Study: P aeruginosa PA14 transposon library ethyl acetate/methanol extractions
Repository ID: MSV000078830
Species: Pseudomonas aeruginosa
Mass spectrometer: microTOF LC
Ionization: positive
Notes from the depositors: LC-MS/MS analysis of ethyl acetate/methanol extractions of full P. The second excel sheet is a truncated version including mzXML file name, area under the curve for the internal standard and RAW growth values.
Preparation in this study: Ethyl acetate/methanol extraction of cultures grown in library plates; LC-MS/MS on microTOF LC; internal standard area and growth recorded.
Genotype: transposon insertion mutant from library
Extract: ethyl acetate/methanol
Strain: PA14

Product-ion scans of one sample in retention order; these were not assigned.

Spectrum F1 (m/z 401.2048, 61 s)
350.148/105 303.143/51 302.134/999 297.343/88 296.037/76 272.159/68 268.898/96 244.129/54 225.066/62 209.094/71 205.083/139 187.070/99 176.069/99 155.077/306 148.060/82 106.080/59 70.071/167

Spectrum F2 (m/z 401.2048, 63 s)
386.933/128 371.996/99 358.137/93 355.200/93 354.884/86 346.876/86 330.895/99 302.136/999 292.364/96 232.081/93 227.079/80 206.082/80 205.086/96 188.074/106 187.070/90 169.127/106 156.085/118 155.083/186 129.103/93 127.090/109 102.049/86 70.073/83

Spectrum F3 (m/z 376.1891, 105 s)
358.176/152 313.164/158 312.193/999 294.180/282 277.070/164 267.139/166 263.111/113 258.148/98 239.138/431 233.125/95 231.121/131 229.154/464 217.105/137 200.071/166 183.150/161 182.068/175 181.092/178 173.087/119 153.096/175 125.077/232 123.098/92 70.066/107

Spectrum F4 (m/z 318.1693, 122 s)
302.159/84 301.170/175 300.171/999 283.132/110 255.113/181 254.133/155 245.167/71 244.168/441 228.125/127 227.118/576 226.159/105 217.135/193 181.100/227 173.125/78 153.101/258 147.114/151 130.079/149 125.074/250 120.083/119 116.074/89 84.081/155 70.069/142

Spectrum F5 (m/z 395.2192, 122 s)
367.070/85 364.173/92 276.164/189 266.127/999 256.094/85 249.098/361 245.103/117 235.121/99 218.117/83 217.120/509 214.045/85 211.136/113 209.091/97 208.107/200 204.101/74 190.090/78 180.109/140 169.102/216 167.114/81 155.095/320 123.056/81 110.073/534

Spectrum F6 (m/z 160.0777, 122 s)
160.078/999 158.058/53 145.051/25 133.043/23 132.045/16 131.073/23 130.068/54 120.052/29 118.066/16 117.058/152 115.065/26 109.962/30 95.050/23 91.052/58 89.042/17

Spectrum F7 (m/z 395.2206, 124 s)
345.161/121 339.206/110 329.158/75 328.136/106 296.157/93 266.126/999 249.099/309 245.116/72 235.118/85 221.097/100 217.119/449 209.098/83 205.112/70 199.112/95 181.100/99 176.091/73 175.098/75 155.093/552 123.057/92 120.083/74 110.072/658 70.066/144

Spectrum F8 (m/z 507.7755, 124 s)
474.211/321 473.236/310 363.177/355 346.154/352 345.165/228 328.174/242 327.151/250 314.173/886 266.127/245 246.115/191 237.122/279 234.115/191 226.123/186 217.119/999 209.088/180 207.113/180 197.131/270 191.087/228 181.111/189 115.093/194 110.075/495 70.067/256

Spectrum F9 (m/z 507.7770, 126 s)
491.234/187 475.214/131 474.210/412 473.218/127 446.209/128 363.177/473 346.155/332 345.169/272 328.684/151 328.181/203 327.158/151 314.170/733 266.126/259 237.116/270 235.119/259 218.117/218 217.118/999 208.106/127 191.082/205 181.096/154 155.093/191 110.071/120

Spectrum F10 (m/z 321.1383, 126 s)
301.173/257 300.170/999 294.131/222 281.074/164 255.111/144 252.110/130 244.161/342 243.102/274 238.101/144 230.114/157 227.118/332 222.140/127 211.080/127 196.059/127 185.087/144 178.045/154 153.101/329 147.115/236 142.095/130 125.072/161 120.083/243 84.082/212

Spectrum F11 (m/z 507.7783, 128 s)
474.212/422 473.223/111 363.178/498 346.154/235 345.162/264 327.159/111 315.175/115 314.173/889 266.125/531 249.102/135 246.121/138 237.119/190 235.120/126 218.122/158 217.119/999 209.093/122 208.105/131 191.083/213 181.092/124 155.093/287 110.074/266 70.067/161

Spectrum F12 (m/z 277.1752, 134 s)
255.126/93 244.131/210 227.108/136 211.143/599 199.114/93 197.134/104 188.075/104 188.013/88 184.147/91 183.149/908 181.034/96 169.897/91 169.132/381 161.061/93 154.940/128 153.081/96 151.119/117 147.078/195 130.048/128 86.096/426 84.048/136 70.066/999

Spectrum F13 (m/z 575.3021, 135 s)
575.306/280 470.247/82 447.260/82 430.226/82 429.222/73 428.213/799 342.179/75 332.164/88 331.159/514 323.174/77 304.195/77 301.159/75 295.173/78 245.129/468 244.133/133 226.120/235 218.136/84 217.132/999 213.130/75 198.125/110 195.113/132 120.084/190

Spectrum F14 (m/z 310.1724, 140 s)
300.171/196 258.138/56 254.159/56 244.167/999 226.163/105 217.132/309 215.175/59 211.080/88 209.136/84 199.069/86 164.109/62 153.105/62 147.113/343 130.089/224 129.105/187 124.069/54 121.084/56 120.082/309 115.025/59 99.089/59 84.083/196 70.069/240

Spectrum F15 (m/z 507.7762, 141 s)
474.212/265 363.178/307 360.130/146 347.149/116 345.166/195 314.175/569 310.161/174 296.172/135 295.134/132 277.134/118 276.170/200 266.122/179 245.118/128 237.115/112 227.123/123 217.118/999 211.145/121 208.107/300 191.083/123 183.148/179 181.103/151 110.072/223

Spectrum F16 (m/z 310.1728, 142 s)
301.173/49 300.168/255 246.144/45 245.162/40 244.165/999 227.139/38 226.153/205 217.135/371 212.086/39 209.129/50 199.121/45 181.103/36 153.105/35 148.112/38 147.113/392 130.089/223 129.103/161 120.082/386 105.054/36 104.055/304 84.083/135 70.067/340

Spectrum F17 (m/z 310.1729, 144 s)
300.167/153 255.116/43 246.178/57 245.165/119 244.165/999 227.124/86 226.156/170 218.136/101 217.132/627 209.129/76 199.141/46 190.063/43 147.113/650 131.090/44 130.086/188 129.105/139 121.086/47 120.082/508 104.056/205 84.084/361 71.070/50 70.067/420

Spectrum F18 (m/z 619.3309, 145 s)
534.297/102 473.225/162 447.702/97 391.231/167 377.177/118 376.169/318 359.149/108 358.152/110 349.135/94 314.177/110 298.135/124 254.139/97 251.191/110 245.161/127 244.166/999 229.107/145 226.158/331 201.101/97 191.005/94 147.116/342 120.085/162 115.093/92

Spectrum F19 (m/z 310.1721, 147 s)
286.107/70 245.150/85 244.164/999 227.140/111 226.155/282 218.118/81 217.130/350 209.134/105 201.107/125 185.070/75 181.092/79 158.056/70 153.108/91 147.113/610 130.086/151 129.103/121 120.085/437 116.083/75 104.055/163 101.111/79 84.082/117 70.065/328

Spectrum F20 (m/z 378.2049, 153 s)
309.148/232 288.160/225 267.132/179 263.134/185 239.139/247 230.129/200 229.158/999 227.061/219 212.109/933 203.061/216 195.076/348 184.107/467 183.148/501 168.075/204 167.079/814 157.061/473 150.049/182 131.080/222 120.083/332 115.052/207 86.098/382 70.067/576

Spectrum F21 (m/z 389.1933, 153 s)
360.674/242 350.159/346 349.152/999 348.155/198 347.169/178 345.668/514 333.156/272 319.171/178 300.143/974 272.135/816 271.127/761 263.087/183 252.100/282 251.136/356 230.116/287 224.097/257 196.112/247 176.026/198 171.056/193 165.024/213 158.065/237 86.097/440

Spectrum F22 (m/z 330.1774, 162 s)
325.165/92 317.170/92 310.140/97 300.131/108 299.161/168 298.161/439 271.162/124 270.163/239 245.133/415 217.132/999 217.011/100 199.124/279 169.098/639 161.093/87 152.094/229 145.081/150 141.100/797 120.082/500 103.056/89 102.055/110 84.044/160 70.065/260

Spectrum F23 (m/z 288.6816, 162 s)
261.065/98 257.074/87 251.143/232 233.151/87 224.158/301 223.153/862 216.120/100 206.130/324 180.066/98 178.135/999 169.077/95 166.076/103 160.083/84 138.064/103 134.939/89 116.071/176 111.074/181 110.072/904 95.061/134 86.101/159 71.067/84 70.068/220

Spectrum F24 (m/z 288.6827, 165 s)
252.148/32 251.154/241 234.128/38 233.145/31 224.162/88 223.156/372 222.150/28 221.118/29 206.128/54 179.136/91 178.135/520 136.082/45 116.074/31 111.076/63 110.073/999 95.061/68 93.048/61 89.018/32 86.097/101 84.079/30 82.052/31 70.066/119

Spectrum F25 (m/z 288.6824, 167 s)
251.154/254 226.090/72 224.159/76 223.156/731 206.129/167 191.984/58 183.142/54 179.138/102 178.134/999 166.069/76 155.104/51 138.067/118 123.091/58 117.078/65 116.072/321 111.075/121 110.073/749 95.064/207 93.049/123 86.090/53 83.062/51 70.067/181

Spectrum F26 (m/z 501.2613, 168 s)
415.193/135 408.183/238 387.203/175 337.229/397 329.177/156 313.190/123 290.144/141 268.136/153 261.125/301 252.132/135 245.132/268 240.162/169 231.120/153 230.117/999 229.103/153 217.132/220 213.091/337 183.152/262 155.082/352 136.072/120 133.058/156 84.044/141

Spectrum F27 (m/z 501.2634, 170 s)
408.183/131 399.191/115 337.222/460 301.192/215 273.119/96 261.122/159 252.134/214 245.129/196 240.167/145 233.129/305 231.113/238 230.112/999 229.104/114 217.137/155 213.085/235 211.138/93 204.141/101 183.149/379 155.079/520 136.075/162 120.077/153 70.069/128

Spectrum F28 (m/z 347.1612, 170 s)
319.152/549 315.144/190 312.132/184 310.149/999 303.131/181 301.147/365 300.140/655 277.120/220 276.118/175 272.136/600 267.099/169 264.109/238 262.129/214 228.081/392 215.086/220 212.100/226 205.090/217 199.123/202 194.119/308 147.046/435 136.076/763 91.056/616

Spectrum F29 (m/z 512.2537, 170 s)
507.272/233 501.275/175 431.234/147 430.227/164 391.674/198 381.182/243 373.217/212 359.208/410 310.155/147 285.117/144 261.115/280 256.145/168 245.126/178 233.128/250 231.111/188 230.116/551 229.158/154 218.136/168 217.134/999 147.041/198 136.078/619 119.052/140

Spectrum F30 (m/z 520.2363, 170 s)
511.725/160 476.733/160 476.230/390 475.729/999 463.718/92 462.715/127 454.197/107 430.179/136 422.699/87 422.200/99 409.688/80 394.695/163 394.195/473 392.178/102 391.683/437 381.680/278 381.187/79 372.672/88 338.658/84 324.150/150 272.139/203 136.075/220
